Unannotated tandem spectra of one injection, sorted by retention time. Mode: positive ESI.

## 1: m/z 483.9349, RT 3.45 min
above 25% of base peak: 110.071, 129.101, 143.116, 156.075, 158.095, 171.147, 186.086, 192.075, 199.143, 209.100, 228.133, 266.157, 302.156, 319.139, 424.221, 447.234, 481.259, 482.264 | 5-25%: 141.066, 155.087, 172.154, 183.119, 187.073, 249.131, 276.142, 299.166, 348.203, 446.152

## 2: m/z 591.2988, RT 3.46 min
above 25% of base peak: 307.001, 308.999 | 5-25%: 120.079, 127.086, 129.103, 155.081, 161.092, 169.097, 171.077, 175.120, 185.091, 207.111, 226.157, 231.095, 258.106, 259.108, 283.136, 308.004, 322.157, 532.284 | below 5%: 116.070, 127.052, 201.124, 209.090, 211.153, 216.137, 323.134, 398.195

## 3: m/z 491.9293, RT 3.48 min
above 25% of base peak: 129.102, 147.112, 187.106, 244.165 | 5-25%: 102.055, 130.086, 136.076, 157.060, 171.076, 175.071, 183.146, 185.165, 186.122, 189.085, 199.067, 203.068, 217.082, 226.154, 272.088, 283.139, 290.095, 301.147, 302.136, 357.248, 370.170, 388.183, 396.221, 414.233

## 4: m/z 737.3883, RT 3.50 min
above 25% of base peak: 129.101, 244.164, 283.138, 301.149, 414.233, 737.389 | 5-25%: 115.090, 136.077, 145.063, 147.113, 185.163, 186.123, 196.108, 217.081, 245.164, 298.138, 302.153, 357.252, 385.164, 396.218, 397.228, 401.126, 415.232, 513.297, 593.824, 605.239, 622.019, 700.322

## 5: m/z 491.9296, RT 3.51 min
above 25% of base peak: 129.102, 147.113, 244.164, 414.232 | 5-25%: 102.055, 130.085, 153.102, 157.060, 171.074, 171.111, 186.123, 187.108, 189.086, 196.109, 203.065, 207.150, 217.080, 226.154, 245.167, 272.087, 283.138, 290.098, 301.148, 302.135, 357.245, 370.172, 389.165, 396.221

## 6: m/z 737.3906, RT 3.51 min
above 25% of base peak: 129.102, 147.112, 244.164, 301.149, 414.235, 513.298, 737.389 | 5-25%: 186.124, 196.105, 197.162, 213.159, 217.079, 226.153, 245.167, 265.134, 283.138, 357.247, 386.235, 389.162, 396.225, 397.229, 400.214, 415.234, 506.171, 514.301, 601.335, 605.236, 658.376

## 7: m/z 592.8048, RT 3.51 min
above 25% of base peak: 307.002, 308.998 | 5-25%: 110.072, 116.071, 127.084, 129.100, 155.081, 231.094, 235.119, 308.003, 310.000, 437.212 | below 5%: 120.078, 141.104, 156.011, 169.092, 189.085, 213.085, 248.116, 265.128, 266.114, 286.163, 310.997, 323.130, 327.001, 342.709, 532.275, 536.287

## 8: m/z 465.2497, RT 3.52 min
above 25% of base peak: 110.071, 120.082, 129.101, 145.099, 147.110, 169.097, 173.128, 187.106, 215.102, 244.164, 251.148 | 5-25%: 127.052, 136.074, 145.060, 156.096, 157.100, 171.115, 173.092, 183.112, 188.110, 201.122, 209.128, 223.156, 226.151, 258.140, 284.125, 327.195, 444.279

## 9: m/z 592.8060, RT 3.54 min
above 25% of base peak: 307.002, 308.998 | 5-25%: 110.072, 127.086, 231.094, 308.005 | below 5%: 116.071, 120.081, 139.085, 155.079, 156.010, 166.062, 171.073, 175.119, 198.126, 213.160, 213.943, 223.154, 235.116, 266.111, 283.139, 285.019, 309.996, 325.012, 336.164, 389.190, 472.241, 502.276

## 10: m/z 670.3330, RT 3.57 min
above 25% of base peak: 115.088, 129.101, 131.082, 158.094, 159.077, 161.091, 173.089, 175.120, 207.112, 226.115, 241.093, 258.107, 259.105, 260.124, 270.110, 311.135, 329.145, 398.166, 416.178, 418.242, 430.184, 475.260, 532.282, 533.280, 540.773, 563.248, 622.027, 645.371

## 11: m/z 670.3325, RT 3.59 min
above 25% of base peak: 110.070, 120.084, 129.102, 131.083, 159.076, 161.090, 171.076, 175.118, 242.113, 257.163, 258.108, 260.120, 532.282, 622.028 | 5-25%: 171.110, 207.115, 226.118, 259.104, 276.115, 311.136, 315.164, 328.177, 343.136, 398.163, 535.241, 623.033, 645.359, 652.830

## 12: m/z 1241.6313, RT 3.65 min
above 25% of base peak: 129.101, 204.092, 226.117, 244.132, 369.151, 839.374, 1241.632 | 5-25%: 216.143, 241.141, 313.188, 355.169, 386.207, 470.230, 910.593, 980.879, 986.122, 1057.459, 1071.617, 1123.533, 1194.540, 1215.821, 1228.252, 1236.542, 1237.090, 1237.416, 1238.458, 1239.086, 1239.882

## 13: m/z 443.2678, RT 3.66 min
above 25% of base peak: 129.102, 130.087, 140.070, 143.118, 171.113, 173.128, 185.092, 201.122, 212.103, 228.135, 262.138, 327.202, 432.243 | 5-25%: 128.106, 157.096, 183.111, 184.107, 194.092, 195.075, 242.186, 256.165, 270.177, 293.159, 294.144, 299.207, 311.169, 382.208, 414.232

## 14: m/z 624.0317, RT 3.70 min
above 25% of base peak: 622.029 | 5-25%: 540.005 | below 5%: 393.969, 413.975, 455.987, 475.992, 477.988, 541.006, 558.014, 624.033

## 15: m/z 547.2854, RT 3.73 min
above 25% of base peak: 127.087, 155.082, 212.102, 283.175 | 5-25%: 110.071, 129.102, 143.114, 147.114, 157.135, 169.097, 171.112, 173.129, 187.142, 201.124, 226.155, 227.156, 228.134, 236.142, 244.166, 265.165, 266.150, 279.148, 311.171, 354.209, 355.229, 365.197, 382.203, 493.998

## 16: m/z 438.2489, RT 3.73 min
above 25% of base peak: 110.071, 129.102, 143.118, 171.113, 171.148, 181.107, 186.087, 199.143, 228.132, 257.122, 266.162, 310.175 | 5-25%: 120.082, 129.064, 132.081, 136.083, 155.093, 157.099, 158.094, 166.058, 209.102, 212.103, 240.095, 293.150, 299.170, 299.210, 322.188, 327.203

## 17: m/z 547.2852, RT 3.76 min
above 25% of base peak: 110.072, 120.079, 126.050, 129.102, 155.079, 157.096, 166.091, 173.126, 212.103, 244.160, 283.174 | 5-25%: 130.047, 130.104, 156.089, 161.094, 167.076, 175.117, 185.094, 213.101, 215.101, 217.080, 226.153, 254.150, 265.166, 283.139, 354.210, 382.199, 527.245

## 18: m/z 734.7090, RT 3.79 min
above 25% of base peak: 101.070, 104.053, 110.068, 129.101, 136.075, 147.077, 157.097, 158.099, 171.109, 199.067, 205.101, 206.101, 228.129, 230.107, 233.092, 240.100, 298.140, 300.119, 301.155, 548.406, 580.258 | 5-25%: 150.056, 197.096, 204.088, 240.139, 462.882, 466.198, 711.310

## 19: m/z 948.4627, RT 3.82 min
above 25% of base peak: 227.066, 245.075, 288.115, 316.113, 387.149 | 5-25%: 129.102, 130.048, 133.061, 141.101, 143.119, 169.097, 187.070, 189.085, 199.070, 217.083, 228.065, 258.109, 286.137, 298.104, 301.151, 317.116, 318.118, 358.174, 372.188, 388.150, 486.218, 520.189, 700.351

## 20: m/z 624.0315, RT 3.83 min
above 25% of base peak: 622.029 | 5-25%: 540.004 | below 5%: 393.970, 413.975, 455.985, 475.992, 477.988, 558.014

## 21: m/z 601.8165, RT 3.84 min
above 25% of base peak: 127.086, 129.100, 136.074, 141.101, 186.122, 214.116, 215.136 | 5-25%: 110.071, 141.066, 143.115, 148.064, 152.055, 159.076, 169.096, 177.071, 197.128, 218.146, 240.100, 257.165, 281.122, 284.164, 287.130, 289.161, 357.145, 366.178, 423.257, 447.223, 543.298

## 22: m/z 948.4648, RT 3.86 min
above 25% of base peak: 316.112, 387.149 | 5-25%: 129.102, 130.050, 133.060, 159.077, 169.098, 187.072, 199.069, 204.088, 215.100, 217.081, 227.065, 245.074, 258.109, 288.119, 298.105, 301.148, 304.112, 317.116, 341.146, 369.132, 388.154, 486.215, 502.170 | below 5%: 136.059, 186.121, 943.424

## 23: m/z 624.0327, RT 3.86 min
above 25% of base peak: 622.029 | 5-25%: 540.005 | below 5%: 393.969, 455.986, 475.992, 477.988, 558.015

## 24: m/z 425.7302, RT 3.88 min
above 25% of base peak: 120.081, 127.086, 155.080, 175.119 | 5-25%: 121.083, 129.103, 156.089, 157.097, 158.094, 159.094, 173.129, 177.104, 190.095, 191.116, 205.097, 212.103, 219.110, 226.153, 228.134, 254.151, 255.155, 275.123, 283.177, 305.159, 323.685, 324.184, 325.183, 393.224

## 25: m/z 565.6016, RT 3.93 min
above 25% of base peak: 102.056, 129.102, 130.085, 136.073, 213.085, 215.140, 226.116, 240.134, 262.139, 344.125, 409.203 | 5-25%: 104.054, 110.070, 120.080, 130.051, 143.080, 147.112, 177.101, 185.091, 201.125, 209.095, 214.086, 227.062, 244.128, 258.143, 345.129, 518.293, 544.207

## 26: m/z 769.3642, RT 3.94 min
above 25% of base peak: 129.100, 155.079, 175.120, 286.110, 329.144, 339.133, 440.175, 458.189, 527.208, 532.279, 759.405 | 5-25%: 110.071, 110.092, 173.092, 189.088, 197.126, 201.086, 227.101, 268.094, 292.125, 316.193, 418.236, 459.189, 475.262, 566.318, 615.276, 623.107, 702.394

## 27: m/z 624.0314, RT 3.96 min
above 25% of base peak: 622.029 | 5-25%: 540.005 | below 5%: 393.969, 455.986, 475.991, 477.988, 558.015, 624.032

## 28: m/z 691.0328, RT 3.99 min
above 25% of base peak: 101.070, 127.087, 129.101, 155.081, 159.091, 169.132, 186.128, 217.080, 217.136, 218.146, 226.114, 254.151, 315.126, 325.225, 360.157, 419.260, 602.018, 672.403 | 5-25%: 120.083, 129.068, 163.088, 173.131, 197.126, 229.116, 230.116, 340.191, 519.993, 622.021

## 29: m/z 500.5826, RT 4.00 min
above 25% of base peak: 102.054, 110.070, 120.080, 129.102, 156.075, 159.087, 183.151, 201.121, 213.087, 240.100, 243.108, 255.147, 256.140, 284.137 | 5-25%: 125.071, 136.074, 169.094, 177.102, 185.091, 195.090, 195.151, 211.141, 228.134, 240.133, 283.153, 285.143, 323.230, 397.221

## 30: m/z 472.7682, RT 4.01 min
above 25% of base peak: 101.069, 110.071, 120.080, 129.102, 143.119, 169.133, 175.117, 187.141, 197.128, 203.119, 215.109, 230.128, 231.111, 242.151, 411.230, 428.260, 429.261 | 5-25%: 112.088, 129.066, 158.095, 171.112, 186.124, 232.137, 248.139, 254.149, 259.176, 326.178, 331.205

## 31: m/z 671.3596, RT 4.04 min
above 25% of base peak: 127.086, 129.102, 155.080, 169.133, 197.128, 204.133, 226.154, 228.133, 243.127, 254.150, 266.150, 284.160, 294.150, 327.129, 358.681, 401.237, 427.253, 457.273, 458.274, 516.256, 517.259, 570.355, 587.293, 604.324 | 5-25%: 110.070, 183.109, 427.766, 658.399

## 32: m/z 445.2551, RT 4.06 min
above 25% of base peak: 104.052, 110.071, 127.086, 129.102, 143.081, 147.112, 155.081, 173.127, 185.091, 187.106, 201.125, 213.085, 215.101, 223.154, 226.153, 251.147, 330.130 | 5-25%: 111.075, 141.100, 166.060, 191.086, 226.122, 283.179, 312.156, 348.167, 366.174, 382.240, 411.264

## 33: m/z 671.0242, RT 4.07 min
above 25% of base peak: 127.088, 129.101, 136.077, 155.079, 169.134, 171.079, 183.114, 187.145, 197.126, 204.133, 213.086, 226.113, 226.156, 230.122, 254.147, 266.148, 284.157, 288.150, 327.124, 400.255, 401.235, 407.716, 457.274, 458.279, 516.263, 587.294, 604.318, 658.389

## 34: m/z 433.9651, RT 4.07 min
above 25% of base peak: 110.072, 120.080, 136.075, 195.091, 225.095 | 5-25%: 97.042, 98.059, 107.051, 119.050, 129.100, 130.087, 137.080, 141.101, 147.113, 162.103, 166.059, 183.108, 192.098, 197.100, 200.105, 201.125, 207.122, 223.107, 257.137, 284.148, 367.186, 397.678, 425.255

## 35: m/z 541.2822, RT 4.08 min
above 25% of base peak: 120.079, 129.101, 136.076, 141.065, 157.095, 157.131, 173.128, 185.092, 186.124, 187.069, 201.126, 216.099, 255.143, 275.174 | 5-25%: 147.112, 155.086, 158.098, 159.076, 159.106, 171.111, 178.130, 188.070, 209.098, 226.152, 236.135, 343.196, 360.200, 393.217

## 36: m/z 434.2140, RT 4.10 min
above 25% of base peak: 110.072, 120.079, 136.074, 166.059 | 5-25%: 91.053, 129.104, 130.084, 147.043, 155.114, 157.095, 162.102, 171.112, 185.068, 189.048, 191.081, 201.123, 207.137, 209.102, 213.086, 216.097, 223.154, 225.070, 246.176, 255.144, 257.141, 287.139, 330.124, 407.217

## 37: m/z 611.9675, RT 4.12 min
above 25% of base peak: 110.071, 235.118, 237.122, 265.117 | 5-25%: 120.081, 129.102, 130.086, 136.075, 147.113, 166.060, 192.100, 207.123, 233.123, 238.125, 246.179, 257.139, 285.133, 382.183, 442.890, 497.214, 540.743, 589.329, 590.329 | below 5%: 174.091, 236.123, 266.122, 363.699, 400.162

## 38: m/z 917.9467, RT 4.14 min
above 25% of base peak: 120.081, 235.118, 237.123, 265.118, 711.856, 712.359, 917.950 | 5-25%: 129.102, 166.060, 207.122, 238.124, 246.180, 267.126, 374.238, 412.182, 497.209, 540.760, 589.327, 590.275, 663.332, 663.835, 712.858, 713.357, 785.395, 785.897, 794.368, 795.357, 813.423

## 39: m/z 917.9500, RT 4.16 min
above 25% of base peak: 110.070, 207.125, 235.115, 237.123, 265.117, 412.180, 589.332, 663.334, 711.859, 712.363, 785.402, 917.952 | 5-25%: 120.078, 136.075, 162.102, 192.104, 246.180, 413.186, 428.155, 441.200, 485.221, 497.207, 618.296, 654.314, 663.836, 712.807, 712.868, 785.897

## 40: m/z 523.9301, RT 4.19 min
above 25% of base peak: 120.079, 127.052, 129.101, 136.073, 145.061, 187.102, 201.124, 217.131, 226.152, 227.099, 288.140, 301.185 | 5-25%: 102.056, 110.072, 127.088, 137.078, 147.112, 155.079, 155.121, 171.072, 181.136, 183.148, 186.120, 204.069, 209.096, 248.073, 280.162, 380.247

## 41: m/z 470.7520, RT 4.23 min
above 25% of base peak: 120.079, 129.100, 187.104, 233.159, 446.254 | 5-25%: 110.069, 121.082, 130.084, 147.111, 152.054, 157.103, 169.090, 171.110, 181.093, 201.122, 203.100, 207.107, 230.148, 234.158, 237.126, 248.154, 274.183, 282.137, 287.165, 300.145, 349.200, 360.191, 385.212

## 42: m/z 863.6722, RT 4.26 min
above 25% of base peak: 173.122, 183.142, 201.115, 272.151, 325.174, 373.194 | 5-25%: 129.097, 141.095, 173.083, 174.124, 181.090, 183.106, 200.135, 202.119, 211.136, 212.098, 226.074, 243.100, 258.100, 273.152, 342.197, 355.181, 413.196, 426.220, 453.230, 454.230, 552.294, 623.327

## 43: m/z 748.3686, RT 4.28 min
above 25% of base peak: 203.099 | 5-25%: 155.079, 172.105, 185.088, 204.102, 226.115, 283.134, 318.123, 396.216, 507.247, 564.266, 730.372 | below 5%: 110.069, 115.084, 127.084, 213.082, 225.119, 235.115, 251.145, 284.136, 389.185, 397.219, 445.246, 474.272, 502.267, 536.271, 601.334, 731.376

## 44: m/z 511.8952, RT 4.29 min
above 25% of base peak: 110.068, 127.084, 155.079, 197.125, 203.100, 225.120, 235.113, 269.158, 348.667, 377.184, 398.180, 453.191, 453.694, 454.195, 463.256, 509.735, 510.233 | 5-25%: 120.078, 129.099, 185.088, 191.082, 201.123, 207.117, 229.144, 283.135, 342.164, 377.685, 398.665

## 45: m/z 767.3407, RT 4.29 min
above 25% of base peak: 509.732, 630.298, 630.800, 666.295, 666.794, 667.297, 767.336 | 5-25%: 102.053, 110.069, 129.099, 197.124, 203.099, 225.086, 300.114, 325.180, 453.197, 550.288, 559.266, 594.782, 595.288, 609.790, 617.292, 617.797, 631.301, 633.840, 668.292, 669.299, 669.798

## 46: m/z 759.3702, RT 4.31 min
above 25% of base peak: 203.102, 318.127, 459.215, 759.368 | 5-25%: 115.086, 120.079, 129.104, 155.080, 172.107, 185.091, 225.082, 226.117, 283.138, 342.157, 396.225, 411.148, 445.217, 445.719, 459.716, 507.256, 510.212, 515.756, 564.279, 565.287, 586.259, 658.321, 658.822, 659.322

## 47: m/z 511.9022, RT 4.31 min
above 25% of base peak: 110.072, 120.079, 127.087, 129.101, 155.081, 172.107, 197.129, 201.123, 207.122, 213.089, 225.124, 226.120, 235.117, 269.161, 341.136, 366.215, 373.201, 453.199, 453.695, 463.262, 472.233 | 5-25%: 146.060, 198.125, 224.139, 226.156, 283.140, 364.683, 489.746

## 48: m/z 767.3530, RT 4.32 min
above 25% of base peak: 129.101, 155.081, 173.130, 197.125, 226.118, 226.161, 268.156, 397.687, 453.200, 560.268, 595.300, 630.311, 630.815, 666.301, 666.808, 667.302, 667.814, 722.371, 767.352 | 5-25%: 138.058, 157.063, 185.094, 215.104, 228.170, 261.125, 331.187, 351.207, 669.810

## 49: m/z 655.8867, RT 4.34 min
above 25% of base peak: 129.102, 155.117, 157.097, 171.111, 229.118, 242.186, 262.138, 284.158, 294.142, 312.155, 355.192, 383.190, 384.198, 412.284, 432.243, 469.311, 482.258, 568.380, 655.889 | 5-25%: 183.147, 195.079, 212.102, 213.086, 270.175, 271.178, 313.153, 327.202, 527.320

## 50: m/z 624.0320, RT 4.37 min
above 25% of base peak: 622.029 | 5-25%: 477.988, 540.005 | below 5%: 393.970, 413.976, 455.986, 475.991, 558.014, 624.032

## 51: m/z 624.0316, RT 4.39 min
above 25% of base peak: 622.029 | 5-25%: 540.005 | below 5%: 393.969, 413.975, 415.971, 455.985, 475.992, 477.988, 558.015, 624.032

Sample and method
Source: Homo sapiens
Acquired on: maXis
Sample: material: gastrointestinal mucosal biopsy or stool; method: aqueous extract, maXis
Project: Human dataset
Tags: Human, Gastrointestinal tract
